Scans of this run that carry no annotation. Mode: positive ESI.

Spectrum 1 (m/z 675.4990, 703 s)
136.0461(3); 293.1237(100); 294.1247(15); 295.1305(3); 355.1799(3); 358.2934(4); 383.3600(4); 422.2998(9); 614.5504(41); 615.5514(11); 672.5662(3); 673.4158(3); 673.5305(4); 675.4981(91)

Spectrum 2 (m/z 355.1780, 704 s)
143.0577(5); 146.0058(4); 193.0644(4); 209.0599(4); 223.0740(5); 236.1130(6); 283.3043(5); 293.1276(5); 300.3146(19); 301.3204(9); 325.0223(4); 339.1839(7); 353.1963(6); 355.1771(100)

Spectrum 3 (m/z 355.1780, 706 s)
123.0123(5); 300.3098(9); 339.1785(5); 353.1365(9); 353.1703(9); 355.1788(100)

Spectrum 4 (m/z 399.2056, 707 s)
137.0269(6); 239.1895(4); 281.1327(5); 301.0895(5); 339.1893(5); 341.1990(6); 355.1729(6); 379.3092(6); 397.1896(6); 397.2789(6); 399.2050(100)

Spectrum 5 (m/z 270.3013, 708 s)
83.0512(3); 184.1820(5); 186.2010(28); 187.2020(5); 226.2356(23); 268.2542(6); 270.3012(100)

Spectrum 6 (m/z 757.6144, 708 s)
111.0881(2); 161.1082(3); 184.0508(3); 255.1897(2); 349.2681(2); 375.2424(51); 376.2494(13); 383.3590(2); 409.3754(3); 717.4713(2); 754.6186(13); 755.4601(2); 755.6077(16); 757.6128(100)

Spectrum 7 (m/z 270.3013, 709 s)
83.0515(5); 97.0704(4); 102.0963(4); 114.0963(3); 158.1660(2); 184.1855(7); 186.2006(45); 187.2053(5); 226.2372(17); 227.2358(5); 254.2442(3); 268.2499(7); 270.3004(100)

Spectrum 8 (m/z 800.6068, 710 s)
104.0761(23); 132.0745(10); 184.0524(7); 237.0952(3); 355.1768(4); 368.1662(2); 371.2503(3); 738.4993(3); 797.5416(9); 797.6409(4); 798.5256(2); 798.5872(5); 798.6517(4); 800.6072(100)

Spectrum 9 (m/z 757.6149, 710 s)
104.0771(3); 121.0739(4); 129.9760(3); 132.0761(4); 145.0750(3); 311.2631(4); 375.2415(60); 376.2460(17); 377.2485(4); 456.4013(3); 754.4531(3); 754.6202(16); 755.6239(15); 757.6130(100)

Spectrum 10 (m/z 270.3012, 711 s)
83.0525(2); 85.0685(3); 93.0382(2); 102.0970(7); 156.1514(3); 184.1817(5); 186.1989(41); 187.2030(4); 204.0370(4); 226.2348(20); 227.2384(5); 270.3017(100)

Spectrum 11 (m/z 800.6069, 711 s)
104.0765(18); 132.0733(5); 167.9574(2); 178.0867(3); 184.0512(9); 355.1771(3); 737.5070(3); 738.5005(4); 797.5335(7); 797.6490(7); 797.7308(2); 798.5868(5); 798.6497(4); 800.6077(100)

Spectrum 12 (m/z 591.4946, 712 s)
90.9418(4); 141.0652(4); 177.0621(4); 181.0645(4); 263.1457(5); 289.1211(4); 335.2454(76); 336.2469(19); 338.2459(4); 364.2718(4); 588.5510(33); 589.4125(15); 589.5450(12); 591.4966(100)

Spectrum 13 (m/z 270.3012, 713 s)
69.0350(4); 102.0975(4); 106.0453(2); 186.2006(40); 187.2032(3); 226.2346(28); 227.2407(5); 230.1212(3); 268.2502(3); 270.3006(100)

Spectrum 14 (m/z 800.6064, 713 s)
104.0759(20); 132.0743(10); 184.0512(10); 295.1398(2); 371.2486(2); 391.2014(2); 605.5107(2); 737.5003(3); 738.5217(2); 797.5251(8); 797.6407(6); 798.5934(5); 798.6444(4); 800.6081(100)

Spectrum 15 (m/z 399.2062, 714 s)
123.0521(6); 133.0750(8); 181.0595(7); 331.1715(6); 337.1749(5); 339.1801(7); 397.1859(9); 397.2213(8); 399.2077(100)

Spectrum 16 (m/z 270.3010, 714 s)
83.0519(3); 85.0688(2); 91.0257(2); 102.0971(5); 186.2001(31); 226.2343(22); 227.2366(5); 230.1266(3); 268.2489(3); 270.3008(100)

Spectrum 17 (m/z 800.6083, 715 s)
104.0756(14); 132.0747(5); 147.0964(1); 178.0843(2); 184.0515(7); 185.0525(3); 730.5810(1); 738.5046(2); 796.5350(2); 797.5407(5); 797.6345(5); 798.5844(5); 798.6299(5); 800.6063(100)

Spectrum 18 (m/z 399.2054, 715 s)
123.0126(6); 137.0698(5); 229.1413(4); 261.0532(4); 339.1791(7); 355.1779(4); 396.2005(5); 397.2802(5); 399.2062(100)

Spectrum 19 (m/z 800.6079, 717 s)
104.0762(19); 132.0751(7); 178.0897(2); 184.0542(6); 603.4571(2); 729.5607(3); 738.5162(3); 797.4058(2); 797.5244(8); 797.6420(4); 797.7021(3); 798.5832(6); 798.6428(5); 800.6105(100)

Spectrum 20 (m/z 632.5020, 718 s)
224.1085(100); 225.1110(15); 355.1777(2); 629.4341(2); 629.5120(2); 629.5521(2); 629.6235(5); 630.5616(2); 632.5007(99)

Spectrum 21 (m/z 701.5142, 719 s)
293.1233(97); 294.1265(15); 295.1277(3); 317.1603(3); 699.5250(4); 701.5140(100)

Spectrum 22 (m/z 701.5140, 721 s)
293.1233(100); 294.1265(18); 295.1286(3); 699.5421(2); 701.5123(100)

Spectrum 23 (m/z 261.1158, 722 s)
95.0541(5); 107.0553(7); 119.0565(8); 123.0889(5); 133.0747(5); 161.1085(5); 171.9962(6); 259.0959(5); 261.1151(100)

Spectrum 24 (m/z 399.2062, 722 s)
101.0419(5); 123.0129(10); 154.0551(7); 181.0607(8); 197.0630(7); 211.0802(6); 287.1099(6); 311.2802(6); 323.1321(5); 337.1644(11); 339.1851(14); 341.1965(8); 397.1850(9); 399.2086(100)

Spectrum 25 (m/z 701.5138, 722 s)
293.1231(100); 294.1262(16); 295.1304(3); 701.5137(90)

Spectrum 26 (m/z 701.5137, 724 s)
293.1230(100); 294.1264(15); 701.5134(79)

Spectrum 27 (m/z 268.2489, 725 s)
67.0172(10); 86.0635(10); 95.0553(8); 123.0895(11); 184.1830(8); 186.2000(46); 226.2347(100); 227.2368(16); 268.2491(8)

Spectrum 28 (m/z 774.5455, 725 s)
104.0762(25); 120.9379(27); 163.9852(50); 184.0518(24); 307.2858(23); 463.2147(17); 611.5421(11); 633.5214(29); 634.5291(24); 731.4997(79); 732.5067(49); 771.6194(21); 772.5743(41); 774.5509(100)

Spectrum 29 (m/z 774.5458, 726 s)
104.0775(17); 120.9388(25); 163.9844(62); 184.0525(37); 307.2874(28); 456.3994(13); 463.2150(14); 633.5204(23); 634.5275(19); 731.5025(100); 732.5061(48); 771.6193(19); 772.5737(35); 774.5455(98)

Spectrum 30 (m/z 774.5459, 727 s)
104.0764(12); 120.9386(32); 145.9722(11); 163.9851(67); 184.0517(55); 307.2868(19); 463.2162(21); 633.5214(35); 634.5253(19); 731.5022(90); 732.5044(43); 733.5095(14); 772.5759(35); 774.5461(100)

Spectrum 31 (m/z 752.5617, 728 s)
163.9840(8); 203.1598(11); 269.2135(5); 294.3029(13); 307.2885(12); 349.1880(13); 361.2639(100); 362.2685(28); 392.2855(32); 393.2867(6); 611.5387(10); 612.5367(5); 709.5092(6); 752.5577(6)

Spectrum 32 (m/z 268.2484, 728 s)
83.0532(5); 102.0973(8); 111.0871(5); 114.1026(5); 133.0492(5); 133.0777(6); 156.1491(4); 184.1879(5); 186.2001(58); 187.2039(12); 224.2173(10); 226.2353(100); 227.2381(33); 268.2471(21)

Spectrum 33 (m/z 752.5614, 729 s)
119.0566(6); 121.0724(6); 135.0902(5); 203.1590(11); 269.2120(8); 294.3015(9); 307.2868(13); 349.1880(7); 361.2637(100); 362.2689(27); 392.2840(25); 393.2893(6); 611.5398(10); 612.5427(5)

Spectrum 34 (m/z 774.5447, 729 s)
120.9385(23); 163.9853(66); 184.0521(95); 185.0553(13); 307.2875(18); 463.2163(26); 611.5400(16); 633.5238(36); 634.5230(17); 731.5021(100); 732.5045(55); 771.6156(14); 772.5745(33); 774.5445(94)

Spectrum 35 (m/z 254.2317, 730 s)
69.0346(4); 83.0517(9); 93.0385(3); 95.0539(5); 98.0653(7); 100.0808(3); 109.0336(2); 112.0811(3); 151.1239(3); 184.8752(3); 210.2039(5); 212.2183(100); 213.2233(10); 254.2326(19)

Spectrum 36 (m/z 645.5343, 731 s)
262.2386(15); 264.2538(82); 265.2572(21); 280.2496(39); 281.2531(8); 500.4781(20); 501.4839(7); 502.4951(96); 503.4980(37); 504.5018(7); 518.4899(16); 520.5057(100); 521.5091(41); 522.5130(9)

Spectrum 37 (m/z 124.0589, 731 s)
64.8915(3); 77.0040(3); 82.0313(3); 83.0266(26); 106.0333(4); 107.0322(9); 108.0384(5); 109.0462(2); 121.0597(2); 122.0627(6); 124.0589(100)

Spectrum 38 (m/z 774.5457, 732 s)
120.9379(17); 158.9404(9); 163.9856(34); 184.0517(100); 226.9337(59); 307.2866(12); 362.9159(12); 463.2191(12); 633.5241(22); 634.5276(10); 731.5005(53); 732.5045(29); 772.5801(14); 774.5450(58)

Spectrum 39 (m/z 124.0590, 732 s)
65.9986(3); 80.0141(2); 81.0165(2); 83.0262(44); 92.0181(3); 95.0277(2); 106.0337(2); 107.0312(11); 108.0242(2); 121.0591(2); 122.0674(8); 124.0589(100)

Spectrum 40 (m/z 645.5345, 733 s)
262.2376(19); 264.2539(75); 265.2566(17); 280.2497(35); 500.4795(25); 501.4812(9); 502.4953(96); 503.4984(39); 504.5049(7); 518.4900(27); 519.4948(9); 520.5062(100); 521.5083(40); 522.5144(6)

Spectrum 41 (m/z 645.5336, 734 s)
262.2379(20); 264.2538(77); 265.2568(15); 280.2499(34); 500.4785(28); 501.4818(7); 502.4948(92); 503.4983(35); 504.5030(7); 518.4907(26); 519.4939(9); 520.5057(100); 521.5093(36); 522.5126(8)

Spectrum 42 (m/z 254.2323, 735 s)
70.0365(4); 83.0527(5); 100.0813(4); 109.0690(7); 142.1308(5); 156.1491(5); 172.0640(7); 195.1927(4); 210.8643(5); 212.1815(4); 212.2182(100); 213.2211(11); 252.2411(5); 254.2325(11)

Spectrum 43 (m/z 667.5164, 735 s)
129.9751(27); 147.9885(98); 184.0522(8); 540.4718(28); 541.4808(11); 542.4875(62); 543.4957(17); 558.4808(23); 559.4894(12); 560.4999(100); 561.4999(32); 622.0281(47); 665.5027(30); 667.5125(77)

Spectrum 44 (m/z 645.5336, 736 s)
256.2493(6); 262.2382(20); 264.2537(79); 265.2578(15); 280.2495(37); 281.2533(8); 500.4798(26); 501.4855(11); 502.4953(100); 503.4984(34); 518.4897(30); 519.4922(13); 520.5061(92); 521.5096(40)

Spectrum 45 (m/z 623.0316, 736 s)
289.9305(4); 331.9415(7); 351.9505(6); 393.9623(15); 413.9709(10); 415.9667(10); 455.9822(16); 457.9805(4); 475.9880(16); 477.9846(28); 540.0037(76); 541.0076(7); 558.0146(22); 623.0319(100)

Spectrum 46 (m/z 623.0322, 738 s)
289.9307(5); 331.9425(8); 351.9516(5); 393.9641(13); 413.9700(10); 415.9651(11); 455.9824(12); 457.9803(4); 475.9906(17); 477.9850(30); 540.0031(77); 541.0067(8); 558.0149(27); 623.0317(100)

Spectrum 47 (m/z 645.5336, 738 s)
262.2385(29); 264.2532(82); 265.2595(15); 280.2508(38); 281.2523(9); 500.4789(41); 501.4857(15); 502.4947(93); 503.4988(42); 504.5038(8); 518.4893(41); 519.4922(14); 520.5055(100); 521.5092(36)

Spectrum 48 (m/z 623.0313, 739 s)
289.9296(6); 331.9435(11); 351.9503(8); 353.9467(5); 393.9633(19); 413.9704(13); 415.9669(13); 455.9830(19); 475.9895(24); 477.9845(37); 540.0037(93); 541.0046(10); 558.0156(29); 623.0324(100)

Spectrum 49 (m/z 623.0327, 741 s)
331.9435(9); 351.9503(5); 353.9469(5); 393.9633(16); 413.9702(12); 415.9655(11); 455.9832(15); 457.9779(5); 475.9889(20); 477.9847(30); 540.0042(83); 541.0079(9); 558.0145(25); 623.0323(100)

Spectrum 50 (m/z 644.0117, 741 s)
214.8971(21); 232.9117(33); 250.9230(17); 262.2394(20); 264.2543(83); 280.2495(30); 327.2166(24); 500.4839(29); 502.4936(90); 503.4980(48); 518.4893(37); 519.4960(22); 520.5057(100); 644.0129(46)

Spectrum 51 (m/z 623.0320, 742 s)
289.9297(5); 331.9428(10); 351.9502(6); 353.9456(5); 393.9624(17); 413.9698(11); 415.9658(11); 455.9810(16); 475.9883(17); 477.9856(32); 540.0040(82); 541.0061(10); 558.0150(25); 623.0319(100)

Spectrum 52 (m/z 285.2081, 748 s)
93.0378(39); 105.0401(50); 107.0556(40); 119.0579(41); 131.0582(51); 133.0743(58); 143.0585(39); 157.0774(68); 169.0781(38); 171.0942(47); 190.8508(75); 208.8637(69); 226.8761(100); 227.1624(42)

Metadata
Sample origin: Lobophytum sp.
Acquired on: maXis
Sample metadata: material: soft coral extract
Study: Soft Coral Lobophytum in Sabang Island 2020
Tags: Soft Coral, Diterpene, Cembranoids
